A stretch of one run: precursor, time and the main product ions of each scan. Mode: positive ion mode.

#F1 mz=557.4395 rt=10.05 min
557.4360 100
149.1326 5
375.1981 4

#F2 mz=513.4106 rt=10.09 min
513.4134 100
133.0866 6
256.2682 6
184.0719 6
405.3359 5
283.2713 5

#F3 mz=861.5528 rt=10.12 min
184.0723 100
471.2376 35
527.2998 24
415.1752 23
675.3456 11
581.2354 11
528.2978 10
676.3889 9
801.5419 9
582.2361 9
563.2181 8
583.3629 8
387.2861 8
857.7022 7
637.3021 6
146.9801 6
619.2858 6
638.3028 6
693.3619 5
363.2912 5
731.4153 5
416.1675 5

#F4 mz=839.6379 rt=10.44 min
184.0731 100
781.5117 12
839.6407 9
653.6057 8
363.2812 7
185.0753 7
778.5510 6
697.6496 6
281.1875 6
87.0973 5
655.5510 5
657.5291 5
223.1727 4

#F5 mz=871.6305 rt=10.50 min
184.0707 100
560.3926 9
811.5446 9
522.2196 7
688.5607 7
808.7333 7
813.6014 7
184.0356 7
185.0807 7
592.2404 7
710.4973 6
813.5656 5
539.1364 5
758.5818 5
813.6766 5

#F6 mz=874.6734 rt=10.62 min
184.0718 100
185.0744 15
874.6657 7
813.7545 7
815.5679 7

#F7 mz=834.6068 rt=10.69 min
184.0724 100
834.5963 34
651.5311 14
361.2750 12
775.5059 11
146.9829 10
776.5236 9
389.2926 9
652.5405 8
831.5746 7
831.7018 7
217.2002 7
695.6490 7
693.6288 7
632.5648 6
203.1795 6
780.5620 6
526.3272 6
120.9647 6
95.0863 5
474.3619 5
629.5634 5

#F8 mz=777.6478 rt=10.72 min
184.0724 100
185.0768 10
774.6312 8
597.4824 8
721.4796 8
146.9803 7
186.0773 5
775.6439 4

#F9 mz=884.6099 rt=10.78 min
884.6014 100
184.0748 26
269.2474 8
882.7389 6
185.0754 5
657.4767 5
760.5789 5

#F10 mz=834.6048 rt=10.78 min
184.0715 100
651.5306 35
834.6097 23
775.5237 18
695.6247 15
361.2613 14
474.3687 13
146.9800 11
652.5366 9
280.9927 8
124.9967 7
696.6553 7
768.5633 7
203.1761 7
265.2435 7
279.9988 7
277.1328 7
185.0764 6
830.6755 6
691.6051 6
776.5775 6
629.5538 6

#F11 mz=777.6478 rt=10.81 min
184.0722 100
185.0753 15
774.6319 8
597.4847 7
775.6384 5

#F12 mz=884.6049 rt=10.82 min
884.5997 100
184.0748 36
882.7415 5
306.9861 5
880.6963 4

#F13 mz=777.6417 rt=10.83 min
184.0722 100
185.0743 13
597.4819 7
774.6273 6
721.4775 6
146.9798 5
775.6338 5

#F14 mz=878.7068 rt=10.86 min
184.0713 100
819.6016 10
818.5993 10
817.5845 9
693.6142 9
876.6640 9
185.0760 8
184.1445 6
184.1063 6
166.1627 6
403.0414 5
521.5084 5
669.5981 5
671.6272 5
692.5152 5
822.6348 5

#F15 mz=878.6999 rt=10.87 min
184.0745 100
185.0736 12
878.6917 12
876.6670 10
166.1729 8
592.5034 6
759.5552 6
184.1022 5
817.6211 5
191.1768 5
599.5018 4
807.5612 4
184.1310 4
874.6727 4

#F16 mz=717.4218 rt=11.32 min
184.0725 100

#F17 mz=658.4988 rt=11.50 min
658.4980 100
546.3685 26
434.2417 15
656.4759 12
107.0841 8
298.2087 7
325.1180 6
545.3517 6
655.4982 6
547.3823 6
436.2427 5
266.2849 5
473.3113 4
242.0756 4
321.2334 4

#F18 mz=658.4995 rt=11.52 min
658.4933 100
546.3733 23
193.1387 8
322.1212 8
547.3721 6
432.2362 6
192.1364 6
231.1634 6
434.2421 5
404.2701 5
655.5081 5
225.0663 5
308.2959 5
548.3773 5
239.1192 4
195.1006 4
266.1275 4
323.1225 4
544.4244 4
435.2607 4

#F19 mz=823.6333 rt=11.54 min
184.0723 100
185.0732 12
823.6364 9
820.6174 7
762.5460 5
761.5425 5
162.9553 4
146.9858 4

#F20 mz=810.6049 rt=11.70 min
184.0731 100
810.5963 19
808.5814 17
146.9825 10
749.5122 9
750.5165 8
337.2742 7
625.5104 7
164.9894 6
628.5441 5
185.0779 4

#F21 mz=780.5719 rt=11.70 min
184.0724 100
597.4800 13
387.2893 11
723.4901 11
361.2746 10
388.2952 10
337.2706 10
721.4803 8
389.3062 7
392.2964 7
109.1012 6
146.9803 6
599.4997 5
164.9930 5
722.4921 5
420.3342 5
778.5887 4
163.1461 4
641.5815 4
185.0683 4
93.0733 4

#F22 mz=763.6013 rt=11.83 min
184.0730 100
185.0766 12
760.5772 12
761.5853 5

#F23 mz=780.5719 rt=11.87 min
184.0723 100
146.9806 17
361.2705 12
721.4772 9
363.2915 8
597.4889 6
389.3058 6
387.2885 6
722.4946 4
723.4938 4

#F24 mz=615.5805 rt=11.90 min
615.5782 100
104.1054 12
121.0959 10
111.0771 10
123.1167 9
195.1018 9
277.1081 8
441.3511 7
379.2801 7
424.3930 7
181.1210 7
516.3482 6
363.3293 5

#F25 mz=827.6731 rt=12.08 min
184.0721 100
185.0768 13
146.9823 9
646.4800 8
645.4905 6
769.4805 6
619.6039 5
827.6755 4
149.1297 4

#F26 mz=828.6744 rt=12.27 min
184.0723 100
146.9841 19
773.5235 12
826.5584 11
649.5101 11
649.5432 9
627.5090 7
185.0718 7
646.4758 6
95.0877 6
769.4711 6
825.4392 6
661.5576 5
808.5759 5
825.6302 5
816.6361 4
193.0559 4
788.6484 4
787.5454 4
648.5894 4

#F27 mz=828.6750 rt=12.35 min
184.0718 100
826.6672 11
649.5056 11
828.6687 8
125.0589 8
773.6234 7
825.6542 7
710.5124 6
611.5408 6
783.5347 6
785.5334 6
770.5039 5
185.0757 5
769.4708 5
146.9780 5
793.6524 5
809.5693 5
185.0998 5
164.0681 5
483.2527 5
491.2445 5
507.3861 5

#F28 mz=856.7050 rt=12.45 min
184.0730 100
185.0735 15
798.5102 12
856.7008 12
854.7119 11
164.0048 9
672.3694 9
648.6291 8
385.2689 8
797.5147 8
86.0943 8
815.5868 7
853.6587 7
226.0238 6
852.6797 6
811.5640 6

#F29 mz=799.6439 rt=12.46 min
184.0726 100
185.0765 12
796.6175 8
797.6208 6
799.6343 5
738.5418 5

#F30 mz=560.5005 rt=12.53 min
560.5061 100
127.0812 6
287.1555 6
558.4647 6
333.0874 5
524.3073 5
247.1232 5
162.1060 5
109.0644 5
280.1559 5
323.1447 5
507.5139 4

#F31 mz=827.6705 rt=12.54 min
184.0725 100
146.9805 13
827.6787 12
824.6412 11
769.4727 7
185.0820 6
768.5831 6
325.1646 5
143.0836 5
771.5163 5

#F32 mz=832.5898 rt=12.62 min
184.0731 100
146.9809 29
832.5788 21
649.5218 13
86.0948 12
773.4985 12
625.5211 11
829.6186 10
474.3596 9
765.5712 8
768.5941 8
776.5189 7
776.6122 7
191.1414 7
652.5475 7
669.6154 7
773.5803 7
789.5692 6
120.9645 6
162.9540 6
627.5385 6
829.5187 6

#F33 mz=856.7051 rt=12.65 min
184.0736 100
856.7136 13
798.5415 12
799.5167 10
854.7095 8
185.0766 8
164.9893 7
186.0746 7
853.8450 7
854.4716 6
502.3249 6
854.5891 6
731.5671 5
752.9367 5

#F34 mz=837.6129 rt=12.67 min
184.0726 100
363.2903 14
834.5826 12
835.5957 12
146.9820 11
650.5229 10
629.5373 8
768.5937 7
775.4986 7
361.2700 6
776.5860 6
381.1831 6
780.5504 6
833.5902 6
777.7782 6
770.6328 5
833.6290 5
835.5396 5
169.1035 5
775.7403 5
631.5515 5
679.5585 5

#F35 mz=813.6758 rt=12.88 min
184.0728 100
757.5161 42
810.5999 19
758.5151 18
146.9789 15
633.5223 12
611.5379 11
811.6033 10
626.5282 8
627.5165 7
604.5320 6
185.0797 6
751.5010 6
605.5572 5
809.5839 5
742.5592 5
86.0955 5
759.5422 4
811.6581 4

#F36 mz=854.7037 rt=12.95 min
184.0727 100
185.0770 22
850.6693 10
86.0946 9
796.5137 9
794.5977 8
124.9988 8
508.3312 7
731.4992 6
797.5096 6
266.2513 6
349.1875 6
784.5535 6
283.0733 6
710.5234 6
799.5408 5
852.6483 5
793.6308 5
854.6930 5
592.4731 5

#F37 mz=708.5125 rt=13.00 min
184.0721 100
551.3238 75
607.3934 70
663.4554 50
608.4070 34
664.4528 30
495.2631 28
552.3368 22
185.0773 17
551.4055 14
184.1926 13
706.5700 12
708.5159 12
221.1488 8
496.2881 8
439.1973 8
440.1992 7
409.2159 6
609.3950 6
124.9919 6
651.4731 6
653.4539 5

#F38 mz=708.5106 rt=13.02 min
551.3281 100
607.3898 93
663.4505 79
184.0719 67
495.2627 55
608.3901 47
664.4609 39
552.3294 30
496.2709 14
185.0738 11
706.5746 9
665.4689 9
553.3239 8
439.1992 8
497.2908 6
609.4145 6
155.1056 5
463.2337 4
705.5222 4

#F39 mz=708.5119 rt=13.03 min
551.3306 100
607.3892 88
663.4520 84
608.3987 53
495.2645 49
664.4563 40
552.3316 37
184.0731 28
665.4548 17
496.2713 17
439.2025 9
609.4022 7
706.5695 7
610.3932 6
708.5170 5
553.3388 5

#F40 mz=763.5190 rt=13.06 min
184.0737 100
705.4802 18
101.0700 14
185.0776 10
706.4864 7
146.9829 6

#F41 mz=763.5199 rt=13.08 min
184.0731 100
101.0707 23
705.4846 20
706.4910 11
146.9817 11
760.5950 7
709.5125 6
761.5967 6
707.4896 4

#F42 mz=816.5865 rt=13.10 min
184.0736 100
757.5135 52
816.5901 51
633.5184 28
758.5148 23
759.5272 17
761.5485 14
185.0796 11
146.9831 10
634.5234 9
611.5424 7
86.0941 5
307.2992 4
635.5302 4
760.5294 4
616.5709 4

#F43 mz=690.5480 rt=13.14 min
184.0724 100
687.4397 65
688.4378 18
489.4820 5
185.0658 5
265.2481 5
687.7741 5
184.1227 5
125.0024 5
687.9340 4
287.2763 4
437.3451 4
686.4579 4

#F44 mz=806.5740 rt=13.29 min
184.0720 100
146.9816 17
749.5104 15
603.5386 9
625.5122 7
185.0786 7
806.5704 7
337.2714 7
605.5455 5
747.5022 5
750.5154 5
751.5165 5
363.2924 5

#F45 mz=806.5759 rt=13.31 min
184.0725 100
625.5226 11
146.9789 11
337.2744 8
749.5092 5
626.5128 5

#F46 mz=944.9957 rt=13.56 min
944.9968 100
847.1548 33
756.5972 23
925.7659 21
657.2255 21
746.9313 20
861.9055 19
135.0019 17
866.2692 17
388.3498 17
605.5452 17
942.0273 16
785.1724 16
925.3610 16
281.9297 16
775.7556 15
569.2067 15
306.8902 14
515.3796 14
368.1444 14
495.1732 14
751.2902 13

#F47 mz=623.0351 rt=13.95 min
540.0099 100
558.0146 77
477.9899 63
298.9451 63
464.8858 60
404.8259 58
458.9962 55
353.8396 50
323.9189 45
292.9248 45
337.1651 45
506.9169 45
494.8782 43
331.9507 42
463.1322 40
510.0352 40
332.9974 37
178.0113 35

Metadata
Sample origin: Homo sapiens
Mass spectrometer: maXis
Sample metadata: extract: ethyl acetate and methanol; material: sputum; method: Bruker maXis Impact II, C18 reversed-phase LC-MS/MS; clinical group: cystic fibrosis
Data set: Longitudinal CF Sputum Samples
Accession: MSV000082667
